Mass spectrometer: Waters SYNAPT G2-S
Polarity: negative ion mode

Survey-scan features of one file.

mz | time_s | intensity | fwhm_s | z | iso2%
335.022 | 292 | 1.2e4 | 24 | 1 | 6
433.209 | 294 | 9.8e3 | 5 | 1 | 4
264.073 | 294 | 5.9e3 | 5 | 1 | 9
373.187 | 295 | 1.2e5 | 4 | 1 | 2
747.383 | 295 | 8.4e3 | 4 | 1 | -
493.138 | 295 | 7.4e3 | 4 | 1 | 7
323.117 | 301 | 1.8e4 | 5 | 1 | 4
155.107 | 301 | 1.1e4 | 4 | 1 | -
333.008 | 303 | 2.1e5 | 29 | - | -
253.051 | 303 | 7.4e4 | 28 | - | -
259.098 | 303 | 1.1e4 | 5 | - | -
387.167 | 305 | 9.3e3 | 4 | 1 | 4
334.011 | 307 | 2.4e4 | 30 | - | -
335.005 | 307 | 8.2e3 | 26 | 1 | 7
203.129 | 313 | 6.4e3 | 5 | - | -
383.172 | 314 | 2.0e4 | 6 | 1 | 5
363.019 | 324 | 1.6e4 | 28 | - | -
186.114 | 324 | 9.4e3 | 5 | 1 | -
203.129 | 325 | 1.4e4 | 5 | 1 | -
291.001 | 326 | 7.5e3 | 27 | 1 | 14
253.051 | 328 | 3.1e5 | 6 | 1 | 2
155.108 | 330 | 1.3e4 | 6 | 1 | -
199.097 | 330 | 7.0e3 | 6 | 1 | -
255.067 | 333 | 1.0e5 | 6 | 1 | 2
301.130 | 336 | 5.7e3 | 5 | 1 | -
385.188 | 337 | 1.5e4 | 5 | 1 | 2
375.167 | 338 | 2.9e4 | 4 | 1 | -
443.100 | 339 | 6.6e3 | 7 | 1 | -
155.107 | 342 | 1.1e4 | 5 | 1 | -
199.098 | 342 | 5.9e3 | 6 | 1 | -
198.114 | 345 | 2.3e4 | 5 | 1 | -
387.167 | 346 | 2.5e4 | 4 | 1 | -
467.215 | 346 | 7.6e3 | 3 | - | -
199.007 | 346 | 5.7e3 | 21 | 1 | 6
333.008 | 348 | 4.3e4 | 14 | 1 | 5
257.082 | 349 | 6.5e3 | 4 | - | -
391.198 | 350 | 6.0e3 | 4 | 1 | -
349.003 | 351 | 1.7e4 | 13 | 1 | 6
419.229 | 351 | 1.3e4 | 7 | - | -
201.113 | 352 | 2.3e5 | 5 | 1 | 1
139.113 | 352 | 1.5e4 | 5 | 1 | -
223.095 | 352 | 1.0e4 | 5 | - | -
198.114 | 352 | 1.0e4 | 5 | - | -
256.156 | 353 | 1.7e4 | 5 | - | -
445.115 | 353 | 1.4e4 | 5 | - | -
703.369 | 353 | 1.2e4 | 6 | 1 | 6
283.061 | 353 | 9.7e3 | 4 | - | -
407.009 | 353 | 5.8e3 | 11 | - | -
360.149 | 355 | 5.1e4 | 7 | 1 | 4
445.209 | 355 | 7.8e3 | 4 | 1 | -
337.039 | 357 | 2.0e5 | 10 | 1 | 5
433.115 | 358 | 2.2e4 | 3 | - | -
139.113 | 358 | 1.0e4 | 4 | - | -
487.089 | 358 | 9.6e3 | 3 | - | -
223.095 | 358 | 8.2e3 | 4 | - | -
201.113 | 359 | 1.9e5 | 5 | 1 | -
431.193 | 360 | 6.7e3 | 4 | 1 | -
387.203 | 361 | 3.5e4 | 4 | 1 | -
413.219 | 361 | 7.0e3 | 3 | - | -
358.133 | 362 | 8.9e3 | 6 | 1 | -
351.018 | 363 | 1.6e4 | 6 | 1 | -
389.218 | 364 | 3.4e4 | 5 | 1 | -
465.199 | 366 | 1.4e4 | 4 | - | -
387.203 | 371 | 6.3e3 | 8 | - | -
459.094 | 371 | 5.8e3 | 5 | 1 | -
337.039 | 372 | 1.6e4 | 7 | - | -
360.149 | 374 | 1.0e4 | 5 | 1 | -
242.140 | 374 | 7.9e3 | 5 | - | -
408.167 | 376 | 4.3e4 | 5 | - | -
286.166 | 376 | 3.0e4 | 4 | - | -
415.198 | 376 | 1.8e4 | 5 | 1 | -
321.044 | 377 | 3.7e5 | 10 | 1 | 4
271.061 | 377 | 2.9e5 | 4 | 1 | -
303.145 | 378 | 2.5e5 | 4 | - | -
355.140 | 378 | 1.4e5 | 3 | - | -
203.129 | 379 | 7.7e3 | 3 | - | -
461.110 | 381 | 5.7e4 | 4 | 1 | 4
525.235 | 381 | 5.8e3 | 4 | 1 | -
445.115 | 382 | 2.3e4 | 3 | - | -
351.055 | 382 | 7.9e3 | 9 | 1 | 7
373.151 | 383 | 6.4e4 | 3 | 1 | 3
331.140 | 383 | 1.2e4 | 4 | - | -
229.017 | 383 | 6.9e3 | 11 | 1 | 6
456.225 | 383 | 5.9e3 | 3 | - | -
302.107 | 384 | 3.0e4 | 6 | 1 | 4
472.256 | 384 | 9.2e3 | 7 | - | -
387.167 | 384 | 6.3e3 | 4 | - | -
415.198 | 385 | 2.1e5 | 5 | 1 | 2
269.046 | 386 | 3.4e5 | 5 | 1 | 1
198.113 | 386 | 3.1e4 | 4 | - | -
290.143 | 386 | 1.6e4 | 5 | - | -
305.160 | 386 | 9.5e3 | 4 | - | -
349.003 | 387 | 1.5e5 | 10 | 1 | 4
401.219 | 387 | 1.2e4 | 5 | 1 | -
267.030 | 387 | 1.0e4 | 3 | 1 | -
459.094 | 387 | 9.8e3 | 3 | 1 | -
415.234 | 389 | 1.6e4 | 3 | - | -
487.089 | 390 | 1.4e4 | 3 | - | -
361.202 | 390 | 1.1e4 | 3 | - | -
569.334 | 391 | 1.0e5 | 3 | 1 | -
